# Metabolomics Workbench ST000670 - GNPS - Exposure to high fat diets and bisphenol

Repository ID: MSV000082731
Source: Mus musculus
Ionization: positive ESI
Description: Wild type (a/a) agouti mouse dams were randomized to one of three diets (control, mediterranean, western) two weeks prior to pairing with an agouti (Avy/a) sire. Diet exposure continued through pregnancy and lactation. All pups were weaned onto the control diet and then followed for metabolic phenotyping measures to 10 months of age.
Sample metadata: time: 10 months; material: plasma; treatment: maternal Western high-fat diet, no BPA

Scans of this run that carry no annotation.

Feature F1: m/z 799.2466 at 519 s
780.5526; 100 | 799.2482; 16 | 721.4736; 16 | 597.4835; 14 | 392.2881; 4 | 391.2819; 4 | 184.0710; 4 | 575.5001; 4
780.6623; 3 | 739.6459; 3

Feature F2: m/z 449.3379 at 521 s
59.0615; 100 | 449.3363; 54 | 436.3410; 38 | 391.2848; 36 | 149.0230; 17 | 279.1594; 9 | 167.0317; 5

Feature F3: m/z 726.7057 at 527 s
369.3512; 100 | 726.7067; 26 | 722.6082; 20 | 359.2196; 8 | 687.5656; 7 | 357.2027; 5 | 722.5000; 4 | 358.2072; 4
59.0626; 4 | 690.6407; 3

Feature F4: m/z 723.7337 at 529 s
370.3552; 100 | 369.3514; 83 | 645.4422; 79 | 723.7346; 16 | 688.5740; 11 | 706.5822; 5 | 88.1119; 5 | 319.2268; 4
706.5035; 4 | 301.2146; 3 | 355.1859; 3 | 147.1159; 3 | 670.5581; 3

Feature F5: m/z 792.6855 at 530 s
792.6844; 100 | 763.6287; 81 | 88.1123; 13 | 184.0730; 5 | 310.3093; 4 | 385.2745; 3

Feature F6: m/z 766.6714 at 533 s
766.6691; 100 | 725.5485; 77 | 88.1125; 16 | 725.6233; 11 | 357.2025; 8

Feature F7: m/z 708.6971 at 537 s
708.6989; 100 | 672.6270; 31 | 59.0623; 18 | 704.6528; 14 | 632.6323; 3 | 706.4238; 1 | 650.6461; 1 | 614.6215; 1

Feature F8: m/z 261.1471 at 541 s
98.9749; 100 | 159.0159; 85 | 158.0125; 85 | 178.0438; 82 | 195.0184; 75 | 201.0635; 72 | 116.9845; 68 | 196.0245; 51
219.0734; 48 | 177.0418; 47 | 134.9977; 47 | 99.9782; 36 | 196.0586; 35 | 187.1137; 30 | 219.0572; 25 | 219.0826; 23
176.0217; 23 | 141.0043; 23 | 160.0412; 21 | 175.0300; 21 | 202.0973; 18 | 177.9211; 17 | 175.1290; 17 | 195.0489; 15
242.9744; 15 | 218.0848; 14 | 116.9962; 14 | 195.0578; 13

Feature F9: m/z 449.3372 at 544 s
59.0620; 100 | 449.3379; 54 | 384.3344; 42 | 367.2665; 7 | 384.2925; 5

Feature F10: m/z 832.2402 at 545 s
832.2402; 100 | 355.0695; 22 | 591.5698; 13 | 184.0725; 11 | 773.5110; 9 | 649.5188; 9 | 626.6107; 8 | 299.0614; 8
503.1074; 5 | 429.0858; 4 | 339.2899; 4 | 609.5799; 4 | 239.0948; 3 | 359.0276; 3 | 369.3515; 2 | 577.1259; 2
415.0367; 1 | 285.0100; 1 | 225.0419; 1 | 492.4024; 1 | 575.5046; 1 | 185.0771; 1 | 373.0823; 1 | 815.2143; 1
601.5126; 1 | 772.6290; 1 | 829.9144; 1 | 295.1024; 1

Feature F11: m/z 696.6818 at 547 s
696.6846; 100 | 369.3512; 75 | 686.6403; 70 | 678.6735; 43 | 581.5405; 13 | 311.2217; 12 | 647.4578; 11 | 293.2102; 8
660.6675; 5 | 328.3193; 4 | 310.3110; 4 | 679.5610; 3 | 292.2996; 2

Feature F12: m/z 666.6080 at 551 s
666.6047; 100 | 648.6564; 39 | 646.6475; 29 | 264.2679; 15 | 265.2715; 7 | 664.6579; 5 | 369.3512; 4 | 628.6388; 4
630.6444; 4 | 266.2749; 2 | 649.5466; 2 | 282.2780; 2 | 664.4558; 2 | 647.6437; 2 | 252.2677; 2 | 647.5508; 1

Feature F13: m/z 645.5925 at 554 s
645.5928; 100 | 492.4048; 63 | 363.1696; 31 | 475.3006; 22 | 281.1871; 20 | 98.9851; 19 | 419.2291; 15 | 463.3883; 14
307.1074; 12 | 183.2091; 10 | 391.2855; 8 | 251.0479; 6 | 71.0871; 6 | 492.3699; 5 | 369.3529; 4 | 492.1695; 4
492.3072; 4 | 463.4259; 4 | 99.1176; 3 | 492.5155; 3 | 460.2790; 3 | 459.2894; 3 | 255.0955; 3 | 419.2532; 3
415.0992; 3 | 57.0728; 3 | 269.1508; 2 | 254.1732; 2

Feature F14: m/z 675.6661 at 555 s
640.6271; 100 | 360.3517; 58 | 675.6661; 15 | 658.6398; 4

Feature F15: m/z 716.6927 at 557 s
711.5672; 100 | 716.6904; 93 | 59.0622; 38 | 703.6971; 32 | 640.6262; 6 | 343.2242; 4

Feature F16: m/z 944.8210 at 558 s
895.7358; 100 | 944.8248; 27 | 855.7458; 14 | 601.5171; 8 | 613.4831; 6 | 890.7766; 6 | 575.5027; 4 | 615.4951; 4
599.5020; 3 | 573.4854; 3

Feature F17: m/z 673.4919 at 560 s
638.6163; 100 | 369.3523; 82 | 671.5783; 65 | 664.6469; 25 | 358.3411; 16 | 370.3535; 12 | 303.2334; 9 | 639.6250; 9
371.3590; 7 | 367.3353; 5 | 671.5253; 4 | 147.1156; 3 | 161.1308; 3 | 636.5989; 3

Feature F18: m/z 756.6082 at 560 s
756.6074; 100 | 696.5895; 67 | 369.3519; 23 | 355.2518; 10 | 373.2620; 5 | 184.0721; 3

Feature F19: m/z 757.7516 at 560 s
696.5889; 100 | 757.7440; 77 | 697.5906; 66 | 184.0722; 48 | 355.2521; 46 | 373.2620; 25 | 100.1120; 20 | 356.2540; 12
415.3009; 7 | 369.3484; 6 | 374.2664; 5 | 398.2977; 5 | 337.2391; 5 | 397.2938; 4 | 715.5898; 4 | 360.3526; 4
636.5368; 3 | 338.2490; 3

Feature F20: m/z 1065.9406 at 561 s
391.2838; 100 | 640.6293; 64 | 912.7657; 46 | 895.7404; 30 | 615.4995; 24 | 675.6647; 19 | 613.4836; 16 | 1065.9403; 14
149.0227; 11 | 601.5182; 10 | 599.5044; 9 | 279.1593; 7 | 877.7255; 5 | 360.3504; 5 | 167.0332; 4

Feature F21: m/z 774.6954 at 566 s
762.5996; 100 | 88.1127; 92 | 762.6591; 33 | 184.0727; 23 | 575.5040; 17 | 680.6251; 17 | 756.7221; 11 | 465.3930; 8
756.5565; 7 | 489.3972; 7 | 601.5176; 5 | 463.3750; 5

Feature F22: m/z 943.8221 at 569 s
943.8116; 100 | 788.6136; 90 | 908.7791; 40 | 788.6732; 38 | 601.5205; 15 | 184.0725; 13 | 491.4101; 12 | 604.5383; 6
489.3948; 6 | 603.5353; 6 | 578.5259; 5 | 599.5031; 5 | 926.7849; 4 | 626.5231; 4 | 771.6490; 3 | 577.5168; 3
628.5356; 3

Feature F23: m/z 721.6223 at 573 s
685.5521; 100 | 721.6233; 81 | 317.2087; 16 | 369.3525; 14 | 59.0619; 14 | 685.6099; 5 | 685.6376; 4 | 663.5924; 4
515.4169; 3 | 685.4319; 3 | 607.3969; 3 | 277.2158; 3

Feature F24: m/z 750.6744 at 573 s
750.6749; 100 | 721.6238; 66 | 685.5521; 42 | 721.4764; 32 | 88.1117; 27 | 685.6057; 5 | 369.3458; 4 | 317.2097; 4
663.4594; 3 | 715.6028; 2

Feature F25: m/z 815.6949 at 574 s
810.5999; 100 | 815.6927; 41 | 184.0719; 25 | 808.5817; 7

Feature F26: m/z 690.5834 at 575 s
478.3883; 100 | 690.5815; 88 | 369.3502; 21 | 673.5441; 13 | 205.1943; 9 | 149.1291; 6 | 191.1784; 5 | 478.3106; 5
453.3394; 5 | 370.3540; 4 | 673.5005; 4 | 243.1796; 4 | 617.4885; 4 | 163.1474; 3 | 137.1334; 3

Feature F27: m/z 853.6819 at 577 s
838.6294; 100 | 853.6917; 62 | 838.6888; 37 | 817.6252; 12 | 838.7383; 10 | 184.0734; 10 | 773.5325; 9 | 779.5153; 8
573.4865; 8 | 821.6773; 6 | 838.5027; 5 | 601.5210; 5 | 821.6584; 4 | 817.7033; 4 | 547.4710; 4

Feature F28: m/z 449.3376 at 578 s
59.0619; 100 | 449.3371; 53 | 149.0228; 29 | 150.0265; 25 | 393.2906; 24 | 151.0268; 10 | 281.1602; 6 | 195.0131; 6
279.0925; 5 | 169.0382; 5 | 219.0567; 5 | 167.0341; 4 | 393.2245; 3

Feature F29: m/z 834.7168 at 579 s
834.7167; 100 | 575.5020; 94 | 832.5828; 44 | 806.5723; 25 | 577.5182; 24 | 184.0724; 22 | 603.5334; 18 | 832.7126; 13
773.5108; 7 | 649.5163; 6 | 817.6901; 5 | 775.5222; 4 | 651.5283; 4 | 561.4540; 3 | 88.1125; 3 | 832.6486; 3

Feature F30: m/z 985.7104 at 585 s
985.7092; 100 | 963.7262; 61 | 980.7552; 16 | 655.4935; 10 | 291.2320; 4

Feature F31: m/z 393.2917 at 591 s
369.3507; 100 | 149.0227; 43 | 150.0257; 43 | 151.0280; 26 | 393.2882; 21 | 168.0341; 10 | 259.2404; 7 | 233.2278; 7
161.1327; 6 | 201.1647; 6 | 147.1158; 6 | 175.1467; 5 | 215.1799; 4 | 114.1373; 4 | 281.1675; 4 | 169.0363; 4
203.1794; 4 | 167.0300; 3 | 369.1861; 3 | 369.2648; 3 | 243.2093; 3

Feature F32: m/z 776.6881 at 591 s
747.6395; 100 | 369.3521; 59 | 776.6853; 44 | 706.6181; 26 | 88.1127; 20 | 367.3403; 10 | 716.4595; 9 | 689.5709; 7
747.4987; 5 | 385.3458; 5 | 184.0709; 5 | 671.5811; 5 | 689.6079; 3 | 429.3776; 3

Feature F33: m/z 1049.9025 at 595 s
1049.8978; 100 | 184.0722; 12 | 1031.9001; 11 | 992.7667; 9 | 968.7710; 1 | 671.5021; 1 | 647.5026; 1 | 767.6412; 1
793.6543; 1 | 769.6602; 1

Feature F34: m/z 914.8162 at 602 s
914.8085; 100 | 906.7492; 24 | 88.1127; 18 | 603.5333; 16 | 888.8161; 10 | 882.7487; 6 | 561.4842; 5 | 897.7562; 3
601.5154; 3 | 584.5724; 3 | 585.4914; 2 | 647.4986; 2 | 573.4859; 2 | 599.5020; 1 | 864.8137; 1 | 615.4978; 1
889.7202; 1 | 264.2676; 1 | 577.5182; 1 | 609.4855; 1

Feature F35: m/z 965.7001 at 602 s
599.5018; 100 | 623.5029; 50 | 965.6992; 18 | 920.7645; 15 | 337.2728; 14 | 903.7415; 11 | 88.1124; 5 | 269.2249; 4
287.2373; 4 | 601.5152; 4 | 203.1792; 3 | 263.2354; 3

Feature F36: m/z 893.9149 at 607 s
832.7372; 100 | 549.4865; 73 | 573.4877; 37 | 561.4874; 29 | 547.4714; 28 | 535.4698; 26 | 877.7263; 24 | 575.4996; 21
623.5026; 17 | 621.4860; 17 | 559.4711; 10 | 806.5651; 10 | 649.5143; 10 | 846.6696; 9 | 587.5036; 9 | 603.5341; 9
832.5798; 8 | 595.4735; 8 | 533.4603; 8 | 625.5178; 8 | 601.5161; 7 | 858.7092; 6 | 599.4996; 6 | 876.7200; 6
311.2374; 6 | 815.7063; 5 | 577.5162; 5 | 313.2721; 4

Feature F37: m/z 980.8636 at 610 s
980.8538; 100 | 970.7817; 51 | 102.1281; 18 | 963.7271; 17 | 623.5020; 11 | 625.5167; 10 | 649.5179; 9 | 953.7548; 4
655.4929; 2 | 291.2318; 2

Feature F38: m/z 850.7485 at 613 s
577.5023; 100 | 578.5106; 95 | 576.4962; 85 | 552.4957; 78 | 551.4900; 74 | 579.5157; 66 | 550.4818; 62 | 575.4932; 53
549.4761; 41 | 553.4955; 40 | 604.5244; 39 | 833.7378; 24 | 605.5319; 18 | 603.5233; 18 | 574.4905; 17 | 548.4725; 11
833.6658; 7 | 815.6525; 7 | 547.4677; 7 | 815.7275; 5 | 573.4864; 5 | 239.2359; 5 | 602.5120; 5

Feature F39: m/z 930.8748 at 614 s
601.5151; 100 | 623.4996; 31 | 625.5141; 31 | 102.1283; 14 | 905.7585; 9 | 339.2881; 8 | 337.2727; 8 | 922.7749; 7
599.5005; 5 | 575.4995; 4 | 287.2350; 4 | 203.1788; 4 | 269.2245; 3

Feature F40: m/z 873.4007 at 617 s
575.4985; 100 | 576.5019; 75 | 599.4999; 71 | 600.5032; 60 | 856.7416; 60 | 602.5189; 40 | 601.5162; 38 | 573.4854; 38
574.4886; 37 | 855.7410; 14 | 578.5189; 9 | 577.5155; 8 | 838.7330; 7 | 263.2368; 7 | 870.9702; 5 | 313.2731; 3

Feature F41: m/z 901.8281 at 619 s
603.5252; 100 | 602.5179; 98 | 604.5287; 79 | 884.7685; 72 | 601.5112; 71 | 600.5057; 31 | 834.7490; 7 | 575.4998; 7
577.5089; 6 | 599.5016; 6 | 866.7562; 6 | 628.5311; 5 | 576.5045; 5 | 605.5400; 5 | 627.5256; 5 | 561.4858; 4
578.5122; 4 | 898.8992; 4 | 606.5424; 4 | 537.4868; 3

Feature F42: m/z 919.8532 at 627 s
614.8953; 100 | 615.8983; 43 | 613.8912; 43 | 919.8514; 34 | 88.1125; 7 | 889.7903; 4

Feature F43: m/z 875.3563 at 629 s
601.5165; 100 | 575.5011; 92 | 577.5160; 88 | 576.5048; 72 | 602.5208; 71 | 578.5197; 57 | 858.7623; 28 | 603.5344; 28
604.5365; 25 | 857.7596; 8 | 263.2375; 6 | 872.9853; 5 | 840.7510; 4 | 265.2531; 4 | 313.2741; 3 | 339.2897; 3

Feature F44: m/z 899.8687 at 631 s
601.5193; 100 | 603.5346; 57 | 369.3515; 28 | 883.7752; 16 | 577.5190; 11 | 627.5346; 10 | 599.5037; 8 | 575.5041; 5
552.5072; 4

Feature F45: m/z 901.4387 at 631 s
601.5166; 100 | 602.5201; 68 | 603.5328; 65 | 604.5356; 48 | 884.7767; 37 | 628.5381; 19 | 578.5219; 15 | 627.5346; 15
577.5184; 15 | 600.5067; 13 | 599.5033; 11 | 883.7738; 8 | 576.5065; 7 | 575.5027; 6 | 866.7668; 6 | 898.9147; 4
339.2897; 3 | 263.2370; 3 | 265.2527; 3

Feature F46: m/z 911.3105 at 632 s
603.5275; 100 | 602.5225; 78 | 605.5398; 59 | 604.5366; 57 | 911.3091; 54 | 601.5149; 38 | 902.8084; 21 | 629.5426; 16
885.7819; 16 | 607.8535; 13 | 628.5391; 12 | 608.8597; 12 | 578.5195; 11 | 579.5258; 10 | 609.8683; 10 | 606.8495; 9
577.5172; 9 | 600.5065; 8 | 610.8723; 6 | 611.8801; 4 | 576.5080; 4

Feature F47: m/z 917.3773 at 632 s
612.8865; 100 | 613.8932; 58 | 611.8794; 8 | 614.8962; 5

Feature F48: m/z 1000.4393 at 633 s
970.8768; 100 | 987.4224; 80 | 653.5457; 35 | 1000.4344; 21 | 905.7518; 16 | 987.8989; 15 | 983.7977; 13 | 679.5612; 11
625.5211; 10 | 651.5316; 10 | 655.5718; 6 | 102.1277; 6 | 905.7800; 5 | 987.7684; 5 | 987.9715; 5 | 313.2718; 4
983.8475; 4 | 987.8378; 4 | 701.5504; 3

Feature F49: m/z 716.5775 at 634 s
370.3555; 100 | 371.3586; 56 | 369.3517; 43 | 381.3517; 12

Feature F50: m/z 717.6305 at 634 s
370.3549; 100 | 371.3585; 88 | 717.6273; 62 | 369.3516; 38 | 372.3615; 27 | 396.3690; 7 | 395.3653; 5 | 700.6034; 4
147.1157; 3 | 161.1315; 3 | 162.1347; 3

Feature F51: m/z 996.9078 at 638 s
976.8310; 100 | 996.8929; 44 | 629.5483; 16 | 631.5623; 9 | 959.8055; 8 | 88.1118; 7 | 651.5365; 6 | 677.5528; 5
649.5165; 4 | 655.5640; 3
